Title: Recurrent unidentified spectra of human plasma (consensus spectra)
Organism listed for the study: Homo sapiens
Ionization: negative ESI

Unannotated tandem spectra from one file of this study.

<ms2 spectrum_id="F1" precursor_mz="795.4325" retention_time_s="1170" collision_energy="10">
<moz>112.9844 116.9273 117.9274 795.4323</moz>
<i>9 100 6 23</i>
</ms2>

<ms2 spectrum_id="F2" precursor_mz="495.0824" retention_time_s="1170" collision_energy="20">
<moz>317.0707 319.0804 333.0657 345.0656 347.0449 359.8712 375.0762 387.0761 389.0553 427.1586</moz>
<i>15 15 100 26 28 14 36 27 32 28</i>
</ms2>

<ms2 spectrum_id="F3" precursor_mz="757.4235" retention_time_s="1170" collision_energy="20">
<moz>78.9177 757.4223</moz>
<i>100 10</i>
</ms2>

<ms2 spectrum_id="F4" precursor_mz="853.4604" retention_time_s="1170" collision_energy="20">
<moz>130.0647 146.9600 174.9547</moz>
<i>5 7 100</i>
</ms2>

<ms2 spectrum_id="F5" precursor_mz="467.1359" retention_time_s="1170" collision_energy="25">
<moz>113.0232 118.9408 131.0338 174.9547 218.9814 263.0079 330.8379 383.2045 399.1696 467.1349</moz>
<i>1 1 1 1 4 7 2 3 5 100</i>
</ms2>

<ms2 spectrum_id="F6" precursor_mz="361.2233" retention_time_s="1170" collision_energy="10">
<moz>157.0116 361.2228</moz>
<i>1 100</i>
</ms2>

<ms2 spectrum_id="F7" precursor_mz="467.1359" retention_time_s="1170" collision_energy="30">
<moz>113.0233 118.9413 131.0340 154.9950 218.9817 263.0080 330.8385 383.2043 399.1695 467.1350</moz>
<i>2 7 2 2 6 10 2 3 4 100</i>
</ms2>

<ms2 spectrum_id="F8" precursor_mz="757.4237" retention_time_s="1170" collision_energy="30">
<moz>78.9178</moz>
<i>100</i>
</ms2>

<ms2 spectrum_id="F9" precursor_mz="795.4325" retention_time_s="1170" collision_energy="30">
<moz>116.9274 117.9275</moz>
<i>100 6</i>
</ms2>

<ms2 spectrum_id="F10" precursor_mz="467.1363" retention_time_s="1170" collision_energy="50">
<moz>96.9596 118.9416 467.1354</moz>
<i>13 100 16</i>
</ms2>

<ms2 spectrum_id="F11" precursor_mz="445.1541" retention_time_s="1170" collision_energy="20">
<moz>96.9601 445.1533</moz>
<i>53 100</i>
</ms2>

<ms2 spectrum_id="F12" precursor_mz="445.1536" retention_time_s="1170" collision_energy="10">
<moz>96.9597 445.1526</moz>
<i>2 100</i>
</ms2>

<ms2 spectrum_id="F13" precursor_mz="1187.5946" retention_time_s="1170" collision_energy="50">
<moz>113.0363 113.0727 114.0203 124.0410 127.0519 131.0468 167.0832 184.0734 211.0731 222.1255</moz>
<i>100 57 69 53 59 78 51 61 46 47</i>
</ms2>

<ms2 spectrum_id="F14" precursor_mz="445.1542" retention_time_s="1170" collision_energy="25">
<moz>96.9603 445.1533</moz>
<i>100 54</i>
</ms2>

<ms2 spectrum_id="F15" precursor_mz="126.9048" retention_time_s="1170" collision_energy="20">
<moz>125.8729 126.9047 127.0396</moz>
<i>1 100 1</i>
</ms2>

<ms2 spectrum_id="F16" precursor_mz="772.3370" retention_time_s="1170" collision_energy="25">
<moz>155.0463 270.0733 465.2350 466.2382 483.2455 484.2487 580.2618 581.2653</moz>
<i>8 7 100 16 46 7 21 4</i>
</ms2>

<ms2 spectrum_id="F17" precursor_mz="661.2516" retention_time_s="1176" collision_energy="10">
<moz>652.2472 652.7435 661.2511</moz>
<i>1 1 100</i>
</ms2>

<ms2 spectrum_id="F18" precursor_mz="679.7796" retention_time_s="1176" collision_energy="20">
<moz>184.0723 185.0565 287.1361 398.1678 514.1894 661.7684 670.7731 671.2747 671.7763 679.7785</moz>
<i>1 3 2 2 1 1 16 9 2 100</i>
</ms2>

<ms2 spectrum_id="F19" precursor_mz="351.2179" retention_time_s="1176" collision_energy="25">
<moz>146.9828 351.2173</moz>
<i>1 100</i>
</ms2>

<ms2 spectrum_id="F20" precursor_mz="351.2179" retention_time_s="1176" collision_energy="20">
<moz>146.9828 351.2173</moz>
<i>1 100</i>
</ms2>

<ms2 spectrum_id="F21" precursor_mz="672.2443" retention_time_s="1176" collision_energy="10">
<moz>663.2371 663.7372 672.2427</moz>
<i>1 1 100</i>
</ms2>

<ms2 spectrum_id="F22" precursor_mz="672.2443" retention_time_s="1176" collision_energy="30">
<moz>167.0469 184.0735 265.1310 283.1415 284.1452 380.1573 397.1841 398.1877 558.1966 588.2064</moz>
<i>4 6 19 100 11 5 62 9 4 5</i>
</ms2>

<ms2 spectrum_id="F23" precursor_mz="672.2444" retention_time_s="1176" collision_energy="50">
<moz>96.0102 127.0523 137.0730 166.0631 167.0471 184.0737 206.0556 265.1313 283.1419 335.0972</moz>
<i>14 28 32 12 21 23 13 100 49 14</i>
</ms2>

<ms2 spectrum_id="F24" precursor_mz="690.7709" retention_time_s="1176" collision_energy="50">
<moz>96.0103 113.0368 127.0524 166.0632 167.0472 184.0737 206.0557 241.0951 363.1290 420.1504</moz>
<i>19 17 22 31 27 100 24 25 22 77</i>
</ms2>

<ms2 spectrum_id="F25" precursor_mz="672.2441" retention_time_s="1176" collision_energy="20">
<moz>283.1415 380.1574 397.1840 398.1868 609.2255 657.2368 663.2374 663.7383 664.2394 672.2426</moz>
<i>22 12 42 6 5 4 34 21 10 100</i>
</ms2>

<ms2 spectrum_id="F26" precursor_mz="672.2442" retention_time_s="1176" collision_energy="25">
<moz>265.1310 283.1415 284.1452 380.1573 397.1840 398.1873 609.2269 663.2376 663.7383 672.2426</moz>
<i>7 79 9 14 100 15 7 16 11 24</i>
</ms2>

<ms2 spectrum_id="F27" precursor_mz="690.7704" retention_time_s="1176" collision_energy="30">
<moz>184.0734 185.0574 241.0946 363.1289 398.1680 420.1500 421.1531 484.1794 506.1613 514.1898</moz>
<i>48 18 18 14 25 100 15 34 14 28</i>
</ms2>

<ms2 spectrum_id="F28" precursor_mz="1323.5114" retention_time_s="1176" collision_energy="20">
<moz>397.1838 566.2250 609.2266 695.2672 713.2786 810.2948 827.3201 828.3225 907.3101 925.3220</moz>
<i>40 50 87 48 27 51 100 27 93 25</i>
</ms2>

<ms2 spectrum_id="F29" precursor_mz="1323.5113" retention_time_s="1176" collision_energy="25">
<moz>128.0351 283.1410 397.1838 494.2001 566.2250 609.2268 695.2672 810.2941 827.3202 907.3103</moz>
<i>27 52 91 26 100 40 38 53 22 28</i>
</ms2>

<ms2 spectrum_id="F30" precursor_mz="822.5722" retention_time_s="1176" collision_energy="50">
<moz>81.0339 83.0495 100.0760 199.1809 224.1762 225.1603 243.1709 244.1744 353.2075 469.3388</moz>
<i>16 82 5 24 9 36 100 6 16 21</i>
</ms2>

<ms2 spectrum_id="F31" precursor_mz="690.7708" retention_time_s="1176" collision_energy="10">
<moz>690.7692 691.2162</moz>
<i>100 1</i>
</ms2>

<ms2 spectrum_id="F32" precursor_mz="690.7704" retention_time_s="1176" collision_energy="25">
<moz>184.0733 185.0572 398.1676 420.1499 484.1802 514.1895 675.7623 681.7633 682.2641 690.7690</moz>
<i>33 20 26 100 19 56 19 62 38 99</i>
</ms2>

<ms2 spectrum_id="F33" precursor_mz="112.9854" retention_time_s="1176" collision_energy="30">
<moz>68.9954</moz>
<i>100</i>
</ms2>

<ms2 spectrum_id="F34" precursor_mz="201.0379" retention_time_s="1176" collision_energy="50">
<moz>57.9757 89.0244 99.9257</moz>
<i>16 100 6</i>
</ms2>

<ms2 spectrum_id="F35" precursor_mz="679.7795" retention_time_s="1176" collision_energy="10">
<moz>679.7784</moz>
<i>100</i>
</ms2>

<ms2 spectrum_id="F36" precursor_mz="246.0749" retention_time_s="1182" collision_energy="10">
<moz>116.9282 200.8806 246.0747</moz>
<i>2 2 100</i>
</ms2>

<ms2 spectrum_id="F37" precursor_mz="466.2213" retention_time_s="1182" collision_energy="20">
<moz>165.1277 166.1311 209.1176 218.9816 227.1282 241.1438 263.0080 383.2043 407.1471 466.2204</moz>
<i>100 11 9 9 43 17 16 9 10 65</i>
</ms2>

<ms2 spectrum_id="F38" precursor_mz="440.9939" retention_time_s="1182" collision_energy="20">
<moz>151.0401 187.0071 230.9969 232.0004 333.0113 361.1120 362.1156</moz>
<i>5 29 100 6 43 50 8</i>
</ms2>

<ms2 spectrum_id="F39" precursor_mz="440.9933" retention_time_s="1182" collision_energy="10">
<moz>187.0066 230.9964 231.9993 440.9925</moz>
<i>29 66 4 100</i>
</ms2>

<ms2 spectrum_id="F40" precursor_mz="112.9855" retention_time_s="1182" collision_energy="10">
<moz>68.9954 112.9853</moz>
<i>100 62</i>
</ms2>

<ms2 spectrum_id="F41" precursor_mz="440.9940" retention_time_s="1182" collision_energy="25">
<moz>151.0404 187.0074 230.9971 232.0006 333.0115 334.0149 361.1123 362.1157</moz>
<i>20 39 100 8 39 5 58 10</i>
</ms2>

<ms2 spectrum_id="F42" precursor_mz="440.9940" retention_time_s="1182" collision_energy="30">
<moz>151.0404 187.0073 230.9971 232.0006 333.0115 334.0147 361.1123 362.1153</moz>
<i>60 61 99 7 45 5 100 19</i>
</ms2>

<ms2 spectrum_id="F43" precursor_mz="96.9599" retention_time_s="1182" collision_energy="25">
<moz>78.9588 79.9571 96.9598</moz>
<i>4 6 100</i>
</ms2>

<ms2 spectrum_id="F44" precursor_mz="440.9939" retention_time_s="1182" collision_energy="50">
<moz>79.9578 107.0506 108.0538 151.0404 152.0435 187.0074 333.0113 361.1123 362.1160</moz>
<i>9 75 5 100 7 33 11 33 6</i>
</ms2>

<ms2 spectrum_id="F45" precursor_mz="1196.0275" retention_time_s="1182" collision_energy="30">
<moz>348.1571 366.1677 394.2101 416.1468 433.1733 446.1565 454.2130 463.1838 677.2573 707.2678</moz>
<i>54 100 96 73 79 38 31 84 34 83</i>
</ms2>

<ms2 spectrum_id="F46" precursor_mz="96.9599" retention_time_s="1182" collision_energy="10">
<moz>78.9587 96.9597</moz>
<i>2 100</i>
</ms2>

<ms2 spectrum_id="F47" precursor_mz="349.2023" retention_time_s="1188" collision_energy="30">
<moz>287.2016 349.2018</moz>
<i>2 100</i>
</ms2>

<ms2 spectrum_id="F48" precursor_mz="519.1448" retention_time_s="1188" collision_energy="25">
<moz>107.0501 187.0069 188.0104</moz>
<i>4 100 5</i>
</ms2>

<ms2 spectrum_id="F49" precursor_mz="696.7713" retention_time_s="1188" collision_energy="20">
<moz>283.1403 380.1565 381.1581 397.1830 637.2596 678.7599 687.7646 688.2653 688.7663 696.7702</moz>
<i>20 20 3 24 3 3 27 17 6 100</i>
</ms2>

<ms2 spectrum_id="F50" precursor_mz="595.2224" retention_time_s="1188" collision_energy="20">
<moz>187.0067 188.0104</moz>
<i>100 5</i>
</ms2>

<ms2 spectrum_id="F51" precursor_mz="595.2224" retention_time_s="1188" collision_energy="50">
<moz>79.9570 80.9649 107.0498 187.0067 188.0101</moz>
<i>16 5 50 100 6</i>
</ms2>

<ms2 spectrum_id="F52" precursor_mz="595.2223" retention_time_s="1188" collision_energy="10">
<moz>187.0065 188.0101</moz>
<i>100 5</i>
</ms2>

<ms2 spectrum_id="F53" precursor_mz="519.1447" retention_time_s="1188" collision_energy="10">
<moz>187.0067 188.0104</moz>
<i>100 5</i>
</ms2>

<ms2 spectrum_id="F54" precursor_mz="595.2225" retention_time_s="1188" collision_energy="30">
<moz>187.0067 188.0103</moz>
<i>100 6</i>
</ms2>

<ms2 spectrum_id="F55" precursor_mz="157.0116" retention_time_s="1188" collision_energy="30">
<moz>57.9754 89.0243</moz>
<i>11 100</i>
</ms2>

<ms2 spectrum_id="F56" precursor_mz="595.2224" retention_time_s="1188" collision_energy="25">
<moz>187.0067 188.0102</moz>
<i>100 5</i>
</ms2>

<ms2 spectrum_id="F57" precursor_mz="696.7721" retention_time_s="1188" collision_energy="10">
<moz>102.9554 112.9841 187.0059 696.7706</moz>
<i>1 3 1 100</i>
</ms2>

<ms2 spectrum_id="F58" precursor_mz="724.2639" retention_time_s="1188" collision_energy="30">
<moz>78.9596 112.9860 122.0017 140.0122 271.2279 284.0542 396.0579 405.0635 427.0862 724.2638</moz>
<i>100 14 13 33 12 33 12 37 46 15</i>
</ms2>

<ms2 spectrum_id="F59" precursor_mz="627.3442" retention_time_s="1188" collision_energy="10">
<moz>187.0061 188.0097</moz>
<i>100 4</i>
</ms2>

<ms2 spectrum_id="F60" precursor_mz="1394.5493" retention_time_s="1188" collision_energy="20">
<moz>397.1839 494.2004 609.2268 637.2620 766.3040 784.3153 864.3051 881.3307 898.3574 978.3470</moz>
<i>44 17 100 64 44 21 17 51 56 24</i>
</ms2>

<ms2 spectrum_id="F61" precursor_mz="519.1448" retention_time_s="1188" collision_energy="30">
<moz>107.0498 187.0067 188.0103</moz>
<i>6 100 5</i>
</ms2>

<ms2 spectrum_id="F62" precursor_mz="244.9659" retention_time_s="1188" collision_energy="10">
<moz>187.0065 188.0101 244.9654</moz>
<i>100 6 29</i>
</ms2>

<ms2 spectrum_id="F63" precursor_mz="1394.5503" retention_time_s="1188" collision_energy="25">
<moz>283.1411 397.1838 494.2000 526.2303 607.2514 609.2266 637.2619 638.2652 766.3043 881.3310</moz>
<i>44 71 20 15 14 31 100 19 29 15</i>
</ms2>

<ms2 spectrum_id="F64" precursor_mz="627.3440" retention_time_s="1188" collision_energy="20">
<moz>187.0061 188.0096</moz>
<i>100 4</i>
</ms2>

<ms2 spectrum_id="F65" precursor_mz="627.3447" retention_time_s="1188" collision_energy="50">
<moz>79.9568 80.9646 107.0497 187.0066 188.0101</moz>
<i>13 4 42 100 5</i>
</ms2>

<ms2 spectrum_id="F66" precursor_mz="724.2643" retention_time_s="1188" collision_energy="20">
<moz>78.9588 102.9564 112.9856 174.9558 284.0532 304.9135 316.9479 405.0625 427.0861 724.2620</moz>
<i>5 9 20 4 9 5 5 4 10 100</i>
</ms2>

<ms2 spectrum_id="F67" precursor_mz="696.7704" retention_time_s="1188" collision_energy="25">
<moz>283.1403 284.1435 380.1563 397.1828 398.1866 494.1998 609.2246 687.7643 688.2655 696.7698</moz>
<i>100 9 25 100 16 8 9 19 14 24</i>
</ms2>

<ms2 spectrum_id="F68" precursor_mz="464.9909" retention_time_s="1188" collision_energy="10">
<moz>187.0065 384.9599 397.0027 398.0055</moz>
<i>22 10 100 13</i>
</ms2>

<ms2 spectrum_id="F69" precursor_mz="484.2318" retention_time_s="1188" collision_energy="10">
<moz>424.2097 425.2128 438.2258 484.2307</moz>
<i>100 15 6 87</i>
</ms2>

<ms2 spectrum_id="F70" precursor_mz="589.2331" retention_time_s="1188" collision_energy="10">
<moz>187.0065 188.0100</moz>
<i>100 5</i>
</ms2>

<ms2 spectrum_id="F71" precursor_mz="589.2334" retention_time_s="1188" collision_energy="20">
<moz>187.0067 188.0103</moz>
<i>100 6</i>
</ms2>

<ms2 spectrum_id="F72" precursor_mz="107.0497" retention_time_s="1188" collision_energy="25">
<moz>95.0497 107.0498</moz>
<i>2 100</i>
</ms2>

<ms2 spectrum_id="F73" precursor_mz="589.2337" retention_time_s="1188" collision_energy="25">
<moz>187.0066 188.0104</moz>
<i>100 6</i>
</ms2>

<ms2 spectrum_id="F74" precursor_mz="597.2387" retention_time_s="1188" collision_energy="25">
<moz>187.0068 188.0103 189.0025</moz>
<i>100 9 5</i>
</ms2>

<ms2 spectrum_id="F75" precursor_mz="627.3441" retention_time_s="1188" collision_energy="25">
<moz>187.0061 188.0096</moz>
<i>100 4</i>
</ms2>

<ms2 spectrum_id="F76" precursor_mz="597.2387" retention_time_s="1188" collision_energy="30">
<moz>107.0499 187.0067 188.0103</moz>
<i>5 100 7</i>
</ms2>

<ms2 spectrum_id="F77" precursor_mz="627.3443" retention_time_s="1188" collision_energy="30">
<moz>187.0062 188.0097</moz>
<i>100 4</i>
</ms2>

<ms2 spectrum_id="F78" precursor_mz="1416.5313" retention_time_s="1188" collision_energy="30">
<moz>250.0444 283.1411 397.1839 534.1922 572.2120 602.2229 629.2333 637.2627 659.2440 903.3129</moz>
<i>33 98 97 34 55 49 100 43 76 41</i>
</ms2>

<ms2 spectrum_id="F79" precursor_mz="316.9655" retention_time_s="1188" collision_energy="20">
<moz>187.0068 188.0103 237.0079</moz>
<i>100 5 11</i>
</ms2>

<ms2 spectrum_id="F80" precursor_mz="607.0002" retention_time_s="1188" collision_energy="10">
<moz>187.0066 397.0026 398.0057 606.9988</moz>
<i>9 100 10 4</i>
</ms2>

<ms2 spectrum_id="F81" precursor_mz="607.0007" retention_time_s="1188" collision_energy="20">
<moz>187.0071 397.0031 398.0063</moz>
<i>90 100 10</i>
</ms2>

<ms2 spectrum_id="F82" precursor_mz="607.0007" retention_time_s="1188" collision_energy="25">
<moz>187.0071 188.0107 397.0031</moz>
<i>100 4 24</i>
</ms2>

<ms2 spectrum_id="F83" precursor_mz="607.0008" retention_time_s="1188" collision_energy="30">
<moz>187.0071 188.0107 397.0031</moz>
<i>100 4 5</i>
</ms2>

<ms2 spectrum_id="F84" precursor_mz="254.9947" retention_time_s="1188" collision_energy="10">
<moz>187.0068 188.0103</moz>
<i>100 6</i>
</ms2>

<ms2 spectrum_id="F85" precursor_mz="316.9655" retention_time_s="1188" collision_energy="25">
<moz>187.0068 188.0103 237.0079</moz>
<i>100 5 11</i>
</ms2>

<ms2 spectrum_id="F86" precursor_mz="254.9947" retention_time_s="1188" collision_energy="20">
<moz>187.0067 188.0103</moz>
<i>100 7</i>
</ms2>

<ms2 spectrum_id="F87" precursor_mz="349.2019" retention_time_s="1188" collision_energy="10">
<moz>349.2013</moz>
<i>100</i>
</ms2>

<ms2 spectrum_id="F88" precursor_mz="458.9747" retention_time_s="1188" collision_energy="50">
<moz>79.9575 80.9652 107.0503 108.0536 187.0070 188.0104 242.9646 271.0653 299.0601 333.0116</moz>
<i>20 6 69 5 100 6 12 34 32 7</i>
</ms2>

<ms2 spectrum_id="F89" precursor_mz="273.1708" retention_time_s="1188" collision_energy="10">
<moz>255.1598 273.1705</moz>
<i>1 100</i>
</ms2>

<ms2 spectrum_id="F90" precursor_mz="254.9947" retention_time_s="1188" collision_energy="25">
<moz>79.9571 107.0500 187.0067 188.0103</moz>
<i>4 10 100 7</i>
</ms2>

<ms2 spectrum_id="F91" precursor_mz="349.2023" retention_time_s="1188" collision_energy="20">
<moz>349.2018</moz>
<i>100</i>
</ms2>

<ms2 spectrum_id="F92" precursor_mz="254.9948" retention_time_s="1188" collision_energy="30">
<moz>79.9572 107.0500 187.0068 188.0103</moz>
<i>12 32 100 7</i>
</ms2>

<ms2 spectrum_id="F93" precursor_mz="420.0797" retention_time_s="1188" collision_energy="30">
<moz>107.0503 187.0070 188.0106</moz>
<i>5 100 5</i>
</ms2>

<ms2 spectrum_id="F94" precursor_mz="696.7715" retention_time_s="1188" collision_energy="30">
<moz>88.0403 167.0459 184.0726 265.1303 283.1408 284.1444 380.1567 397.1835 398.1871 607.2515</moz>
<i>4 6 7 15 100 10 7 60 9 4</i>
</ms2>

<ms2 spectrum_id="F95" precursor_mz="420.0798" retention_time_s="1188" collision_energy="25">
<moz>187.0070 188.0106</moz>
<i>100 6</i>
</ms2>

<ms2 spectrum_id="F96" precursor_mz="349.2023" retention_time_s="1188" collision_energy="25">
<moz>287.2016 349.2018</moz>
<i>1 100</i>
</ms2>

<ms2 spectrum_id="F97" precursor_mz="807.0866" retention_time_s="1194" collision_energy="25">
<moz>187.0075 188.0110 397.0034 398.0065</moz>
<i>82 4 100 8</i>
</ms2>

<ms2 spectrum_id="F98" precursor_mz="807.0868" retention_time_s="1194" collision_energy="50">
<moz>79.9582 107.0511 187.0077 188.0113</moz>
<i>5 15 100 4</i>
</ms2>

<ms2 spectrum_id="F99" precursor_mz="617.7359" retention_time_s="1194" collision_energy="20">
<moz>283.1408 380.1567 397.1833 479.1925 494.1990 599.7244 608.7299 609.2304 609.7315 617.7351</moz>
<i>20 9 27 9 5 6 44 30 7 100</i>
</ms2>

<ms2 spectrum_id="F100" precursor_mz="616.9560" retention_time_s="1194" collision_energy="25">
<moz>187.0074 348.9838 377.0845 378.0877 457.0412 458.0443</moz>
<i>40 25 100 11 72 9</i>
</ms2>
